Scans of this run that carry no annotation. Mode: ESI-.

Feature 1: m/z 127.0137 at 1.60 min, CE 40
Abundant: [127.014]
Less abundant: [86.024, 100.039]
Low abundance: [60.910, 83.049, 85.028, 86.938, 99.008, 112.016]

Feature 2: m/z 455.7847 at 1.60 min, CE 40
Abundant: [221.153]
Less abundant: [72.090, 221.172, 307.856, 334.159, 381.279]

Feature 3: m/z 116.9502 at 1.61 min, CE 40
Abundant: [99.925]
Low abundance: [100.925, 116.948]

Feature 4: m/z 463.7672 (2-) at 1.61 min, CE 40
Abundant: [219.433, 267.233]
Less abundant: [78.957, 283.803, 395.781]
Low abundance: [69.914, 279.769, 316.241, 400.450, 823.979]

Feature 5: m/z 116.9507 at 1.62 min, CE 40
Abundant: [99.925]
Low abundance: [100.925, 116.953]

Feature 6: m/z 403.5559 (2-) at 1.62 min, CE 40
Abundant: [78.958, 221.255, 221.281, 267.233]
Less abundant: [99.925, 134.046, 135.921, 161.575, 458.708, 583.989]

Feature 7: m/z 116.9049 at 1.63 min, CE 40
Abundant: [99.925]
Low abundance: [100.925, 116.908]

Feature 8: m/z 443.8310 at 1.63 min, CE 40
Abundant: [97.087, 103.920, 164.995, 302.864, 307.859, 343.422]

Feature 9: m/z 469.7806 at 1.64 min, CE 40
Abundant: [58.009, 223.022, 283.800, 286.742]

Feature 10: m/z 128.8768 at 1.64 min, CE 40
Abundant: [61.987, 68.997, 84.984, 85.028, 99.925, 128.877]
Less abundant: [71.013, 113.995, 115.919, 116.928]

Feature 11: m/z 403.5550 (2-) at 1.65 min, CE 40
Abundant: [78.958, 219.590, 267.232]
Less abundant: [60.088, 72.630, 78.953, 99.924, 159.672, 219.568, 739.841]

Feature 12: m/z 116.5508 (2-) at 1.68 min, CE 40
Abundant: [99.925]

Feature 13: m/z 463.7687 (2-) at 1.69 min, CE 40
Abundant: [221.263, 267.232]
Less abundant: [263.775, 283.801, 298.365, 367.526, 450.955]
Low abundance: [230.006, 344.355, 591.561]

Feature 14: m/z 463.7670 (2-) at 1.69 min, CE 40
Abundant: [219.100, 267.232]
Less abundant: [69.063, 73.341, 78.958, 118.701, 138.981, 219.073, 283.800, 395.781]

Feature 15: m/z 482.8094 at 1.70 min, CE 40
Abundant: [174.956, 175.120, 218.186, 218.234, 224.752]

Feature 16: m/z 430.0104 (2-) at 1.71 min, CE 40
Abundant: [78.958]
Less abundant: [219.445, 781.075]
Low abundance: [90.858, 92.710, 94.254, 213.449, 289.944, 343.553, 495.325]

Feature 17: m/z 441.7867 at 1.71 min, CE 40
Abundant: [220.132]
Less abundant: [203.241, 219.752, 220.158, 275.006, 283.802]

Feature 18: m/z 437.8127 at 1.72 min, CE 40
Abundant: [218.569, 218.612, 224.759, 269.212]
Less abundant: [102.796, 142.724, 144.866]

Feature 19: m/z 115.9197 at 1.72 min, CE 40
Abundant: [99.925, 115.920]
Low abundance: [98.024, 99.904, 100.925]

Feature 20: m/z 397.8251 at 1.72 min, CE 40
Abundant: [99.925, 219.540]
Less abundant: [99.301, 145.056, 177.350, 261.853]

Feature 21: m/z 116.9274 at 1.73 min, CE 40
Abundant: [116.928]
Less abundant: [99.925]
Low abundance: [100.925]

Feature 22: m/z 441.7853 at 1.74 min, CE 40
Abundant: [220.516, 220.542, 283.803]
Less abundant: [63.574, 187.502, 214.632, 333.757]

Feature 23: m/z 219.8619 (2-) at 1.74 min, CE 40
Abundant: [103.919, 129.866, 161.856, 218.355]
Less abundant: [87.924, 99.925, 124.890, 184.876, 191.846, 218.329]

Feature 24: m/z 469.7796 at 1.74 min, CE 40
Abundant: [103.919, 249.096, 283.801, 382.320, 394.067]

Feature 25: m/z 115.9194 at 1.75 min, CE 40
Abundant: [99.925, 115.920]
Low abundance: [73.028, 74.023, 99.945]

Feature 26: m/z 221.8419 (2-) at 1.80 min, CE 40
Abundant: [103.919, 221.842]
Less abundant: [87.924, 132.958, 218.810]
Low abundance: [99.924, 115.919, 118.899, 176.949, 218.784]

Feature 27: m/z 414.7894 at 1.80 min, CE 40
Abundant: [221.168, 258.821, 346.800]
Less abundant: [146.882, 218.215, 221.191, 302.811]

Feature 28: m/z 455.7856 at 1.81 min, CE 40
Abundant: [219.429, 219.456]
Less abundant: [54.512, 64.820, 71.694, 86.828, 153.770, 307.857, 322.057, 340.840]

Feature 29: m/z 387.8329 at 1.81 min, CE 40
Abundant: [99.924, 220.036]
Less abundant: [94.863, 97.109, 183.913, 220.011, 380.027]

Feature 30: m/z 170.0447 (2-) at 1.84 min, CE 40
Abundant: [126.880]
Less abundant: [100.039, 103.919, 128.034, 132.867, 134.864, 170.044, 220.847]
Low abundance: [58.029, 85.028]

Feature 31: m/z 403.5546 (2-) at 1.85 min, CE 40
Abundant: [78.958, 221.567, 267.233]
Less abundant: [62.399, 84.209, 99.924, 134.046, 163.293, 184.842, 289.886]

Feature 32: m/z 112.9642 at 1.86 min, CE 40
Abundant: [68.995]

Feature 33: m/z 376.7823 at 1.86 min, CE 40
Abundant: [99.925, 218.748, 219.183, 224.753]
Less abundant: [51.047, 202.166, 282.072, 311.857]

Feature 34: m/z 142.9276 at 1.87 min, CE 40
Abundant: [75.008]
Less abundant: [99.924, 113.925]

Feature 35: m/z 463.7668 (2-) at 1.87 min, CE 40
Abundant: [267.233]
Less abundant: [71.588, 78.958, 101.393, 218.348, 218.384, 224.755, 283.800]
Low abundance: [166.920, 279.772]

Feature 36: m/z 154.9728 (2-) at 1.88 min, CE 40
Abundant: [96.959, 110.983, 112.016, 140.010, 219.543]
Less abundant: [66.943, 66.993, 87.007, 112.984, 154.973]

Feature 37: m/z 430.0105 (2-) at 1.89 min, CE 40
Abundant: [78.958, 219.441]
Less abundant: [63.822, 219.468, 575.614]
Low abundance: [98.773, 131.791, 156.183, 158.652, 168.323]

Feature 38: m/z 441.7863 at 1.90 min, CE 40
Abundant: [220.650]
Less abundant: [73.669, 91.768, 94.276, 101.170, 174.355, 290.003, 294.377, 337.242, 347.242]

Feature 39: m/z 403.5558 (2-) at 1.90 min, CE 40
Abundant: [78.958, 134.046, 220.387, 267.233]
Less abundant: [76.163, 76.868, 282.624, 289.883, 306.069, 479.592]

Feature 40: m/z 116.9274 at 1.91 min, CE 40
Abundant: [116.928]
Less abundant: [99.925]
Low abundance: [100.925]

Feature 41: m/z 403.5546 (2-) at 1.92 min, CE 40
Abundant: [78.958, 219.194, 267.233]
Less abundant: [134.046, 138.695, 172.397, 227.532, 451.348, 602.082, 775.716]

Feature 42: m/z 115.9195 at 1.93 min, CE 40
Abundant: [99.925, 115.920]
Low abundance: [73.028, 74.023, 98.024, 99.904]

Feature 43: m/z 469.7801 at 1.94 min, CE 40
Abundant: [62.975, 68.077, 113.037, 309.053, 366.990]

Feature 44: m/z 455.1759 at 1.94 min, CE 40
Abundant: [219.790]
Less abundant: [75.669, 95.970, 100.231, 138.729, 164.472, 165.176, 198.448]

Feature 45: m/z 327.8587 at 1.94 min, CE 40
Abundant: [99.925, 220.063, 220.087, 281.855]
Less abundant: [51.072, 64.935, 104.045, 250.070]

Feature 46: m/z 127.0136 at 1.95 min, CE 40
Abundant: [127.014]
Low abundance: [71.013, 83.049, 85.028, 86.023, 99.007, 100.039]

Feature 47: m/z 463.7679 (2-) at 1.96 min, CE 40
Abundant: [219.626, 267.233]
Less abundant: [91.765, 130.094, 181.003, 229.661, 283.803, 303.455, 601.889, 758.240]

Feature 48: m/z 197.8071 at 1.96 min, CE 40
Abundant: [162.838, 197.807]
Less abundant: [103.919, 122.893, 160.841]
Low abundance: [61.987, 87.924, 123.901, 141.912, 169.907]

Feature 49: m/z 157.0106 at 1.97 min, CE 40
Abundant: [89.023]
Low abundance: [90.027, 99.925, 113.060, 115.919, 122.893, 125.872, 129.003, 139.891, 157.012]

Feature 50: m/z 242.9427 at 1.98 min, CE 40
Abundant: [146.960, 174.955]
Less abundant: [112.984, 118.965, 122.893]
Low abundance: [68.994, 77.045, 84.967, 99.925, 195.084]

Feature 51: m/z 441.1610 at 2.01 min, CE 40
Abundant: [55.776, 65.368, 71.171, 72.545, 200.874, 218.563, 220.741, 224.750]

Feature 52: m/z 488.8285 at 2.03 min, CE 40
Abundant: [60.023, 146.937, 168.072, 188.109, 255.993, 310.290, 352.853, 421.009]
Less abundant: [255.887]

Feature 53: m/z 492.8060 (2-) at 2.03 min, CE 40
Abundant: [68.483, 218.188, 224.767, 224.861, 267.232, 268.853, 356.833]
Less abundant: [172.918, 260.290, 624.614]

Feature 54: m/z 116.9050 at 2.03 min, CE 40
Abundant: [99.925]
Low abundance: [100.925, 116.907]

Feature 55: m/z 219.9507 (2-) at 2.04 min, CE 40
Abundant: [129.866, 161.856]
Less abundant: [87.924, 99.924, 103.919, 130.874, 159.858, 184.876, 201.834, 223.045]

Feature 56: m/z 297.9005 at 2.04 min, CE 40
Abundant: [87.924, 99.925, 103.919, 185.920, 213.842]
Less abundant: [122.893, 163.841, 194.823, 195.831, 207.830]

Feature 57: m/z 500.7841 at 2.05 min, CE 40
Abundant: [74.066, 75.008, 218.076, 218.126, 218.171, 224.749, 224.770, 352.850, 434.988]

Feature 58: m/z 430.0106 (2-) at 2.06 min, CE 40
Abundant: [78.958, 220.487]
Less abundant: [412.484, 482.635]
Low abundance: [62.273, 65.788, 70.105, 95.586, 105.236, 721.332]

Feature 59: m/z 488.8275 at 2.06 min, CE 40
Abundant: [220.040, 352.853]
Less abundant: [90.962, 102.948, 134.047, 146.938, 335.078, 362.309, 379.780]

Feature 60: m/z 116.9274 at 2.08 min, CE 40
Abundant: [116.928]
Less abundant: [99.925]
Low abundance: [100.925]

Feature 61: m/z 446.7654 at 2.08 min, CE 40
Abundant: [220.188]
Less abundant: [77.042, 99.925, 123.025, 172.862, 265.832, 378.776, 444.226]

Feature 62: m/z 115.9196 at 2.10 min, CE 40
Abundant: [99.925, 115.920]
Low abundance: [74.024, 99.905, 100.925]

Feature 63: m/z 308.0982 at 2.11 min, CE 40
Abundant: [87.924, 103.919, 243.880, 261.891]
Less abundant: [175.849, 181.897, 183.913, 193.860, 217.860, 263.866]

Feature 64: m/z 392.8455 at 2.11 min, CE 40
Abundant: [190.873, 221.221, 278.853]
Less abundant: [88.885, 99.925, 146.883, 173.178, 201.244, 310.084]

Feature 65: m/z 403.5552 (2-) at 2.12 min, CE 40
Abundant: [78.958, 219.155, 267.233]
Less abundant: [80.028, 99.925, 101.685, 134.046, 152.995, 286.200]

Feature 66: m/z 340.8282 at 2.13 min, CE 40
Abundant: [221.788]
Less abundant: [90.932, 146.937, 277.188, 295.220, 315.153, 326.185]

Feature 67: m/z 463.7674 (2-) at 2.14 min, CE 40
Abundant: [267.233]
Less abundant: [119.920, 141.581, 222.972, 283.768, 283.801, 302.091, 344.331, 800.500, 830.055]

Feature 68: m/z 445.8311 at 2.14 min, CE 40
Abundant: [221.632]
Less abundant: [183.096, 254.501]

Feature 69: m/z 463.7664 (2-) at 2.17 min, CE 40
Abundant: [267.232]
Less abundant: [78.958, 221.507, 224.177, 265.791, 283.801]
Low abundance: [67.101, 86.630, 98.355, 474.503]

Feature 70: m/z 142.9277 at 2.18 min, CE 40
Abundant: [75.007, 113.925]
Less abundant: [84.917, 108.973, 128.010]

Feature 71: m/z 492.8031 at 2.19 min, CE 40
Abundant: [220.060]
Less abundant: [73.916, 150.876, 192.163, 224.862, 236.874, 267.235, 268.851, 356.830]

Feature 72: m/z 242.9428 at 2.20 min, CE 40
Abundant: [146.960, 174.955]
Less abundant: [118.965]
Low abundance: [61.987, 103.919, 116.927, 122.893, 203.798]

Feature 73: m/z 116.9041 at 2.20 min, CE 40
Abundant: [99.925]
Low abundance: [100.925, 116.904]

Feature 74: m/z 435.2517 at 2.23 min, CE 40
Abundant: [267.232]
Less abundant: [62.948, 64.004, 208.886, 224.750, 435.258]

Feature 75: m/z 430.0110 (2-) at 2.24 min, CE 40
Abundant: [78.958]
Less abundant: [222.352]
Low abundance: [86.201, 101.591, 124.861, 134.913, 230.792, 280.105, 291.225]

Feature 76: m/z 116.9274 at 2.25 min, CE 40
Abundant: [116.928]
Less abundant: [99.925]
Low abundance: [100.925]

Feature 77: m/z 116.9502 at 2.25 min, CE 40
Abundant: [99.925]
Low abundance: [100.925, 116.951]

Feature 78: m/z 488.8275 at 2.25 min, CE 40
Abundant: [102.947, 150.002, 186.802, 218.863, 223.084, 223.106, 343.295, 352.854, 388.072, 463.480]

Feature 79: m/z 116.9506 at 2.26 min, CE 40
Abundant: [99.925]
Low abundance: [100.925, 116.948, 116.953]

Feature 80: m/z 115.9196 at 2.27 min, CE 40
Abundant: [99.925, 115.920]
Low abundance: [74.024, 98.023, 100.925]

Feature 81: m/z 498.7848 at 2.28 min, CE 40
Abundant: [79.023, 146.937, 165.816, 218.129, 218.179, 224.738, 224.760]

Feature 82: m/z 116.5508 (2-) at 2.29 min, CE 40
Abundant: [99.925]

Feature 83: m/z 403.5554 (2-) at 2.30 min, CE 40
Abundant: [78.958, 267.232]
Less abundant: [62.708, 71.049, 78.962, 134.046, 158.924, 269.566, 297.800, 775.429]

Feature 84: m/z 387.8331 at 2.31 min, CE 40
Abundant: [112.023, 164.111, 183.913, 208.893]

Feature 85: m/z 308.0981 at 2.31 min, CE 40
Abundant: [87.924, 103.919, 193.859, 243.880, 261.890]
Less abundant: [175.849, 183.912, 195.876, 217.860, 249.811]

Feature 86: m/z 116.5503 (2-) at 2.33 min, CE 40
Abundant: [99.925]

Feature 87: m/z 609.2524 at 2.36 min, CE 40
Abundant: [128.034, 609.255]
Less abundant: [146.044, 154.856, 221.232, 427.296, 527.228, 536.960, 540.939, 552.441]

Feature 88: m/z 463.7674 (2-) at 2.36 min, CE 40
Abundant: [218.578, 267.232]
Less abundant: [75.491, 152.071, 283.800, 303.470, 469.587, 491.702, 504.732, 920.783]

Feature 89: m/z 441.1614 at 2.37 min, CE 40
Abundant: [154.925, 163.959, 200.845, 224.761, 284.311]

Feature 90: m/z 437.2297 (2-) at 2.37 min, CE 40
Abundant: [219.427, 219.454]
Less abundant: [83.507, 94.301, 269.211, 289.791, 429.728, 437.230, 469.045, 602.131]

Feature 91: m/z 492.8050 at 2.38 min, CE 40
Abundant: [219.912]
Less abundant: [78.957, 79.044, 116.053, 224.860, 241.032, 267.232, 280.230, 356.835, 471.914]

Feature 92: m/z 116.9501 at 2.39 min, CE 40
Abundant: [99.925]
Low abundance: [100.925, 116.951]

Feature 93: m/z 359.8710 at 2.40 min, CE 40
Abundant: [221.140, 291.885]
Less abundant: [51.076, 94.083, 109.954, 180.209, 182.230, 233.877, 242.258]

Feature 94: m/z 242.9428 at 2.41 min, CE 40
Abundant: [146.960, 174.955]
Less abundant: [118.965, 219.894]
Low abundance: [78.958, 103.920, 116.928, 122.893, 123.164, 134.894]

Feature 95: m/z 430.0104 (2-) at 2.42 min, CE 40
Abundant: [78.958]
Less abundant: [127.660, 170.058, 207.348, 218.658, 224.744, 328.428, 513.927, 547.415, 767.891]

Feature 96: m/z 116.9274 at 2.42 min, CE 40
Abundant: [116.928]
Less abundant: [99.925]
Low abundance: [100.925]

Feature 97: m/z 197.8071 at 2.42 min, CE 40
Abundant: [103.919, 162.838, 197.807]
Less abundant: [122.893, 123.901, 141.912, 160.841, 169.906]
Low abundance: [87.924, 108.934]

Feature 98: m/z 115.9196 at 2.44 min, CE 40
Abundant: [99.925, 115.920]
Low abundance: [100.925]

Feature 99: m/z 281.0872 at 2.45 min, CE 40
Abundant: [103.919, 115.919, 130.887, 134.893, 174.878, 218.868, 236.879]
Less abundant: [64.014]

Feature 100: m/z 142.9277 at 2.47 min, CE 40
Abundant: [75.008]
Less abundant: [52.620, 55.151, 59.363, 60.725, 73.396, 73.554, 85.587, 99.925, 113.925]

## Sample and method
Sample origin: Edwardsiella tarda
Mass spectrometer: Agilent 6470A
Material: Bacterial cells
Time: 5 h
Treatment: control (no arginine)
Strain: ATCC 15947
Medium: M9 minimal medium
Run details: sample source: Wild-type
Data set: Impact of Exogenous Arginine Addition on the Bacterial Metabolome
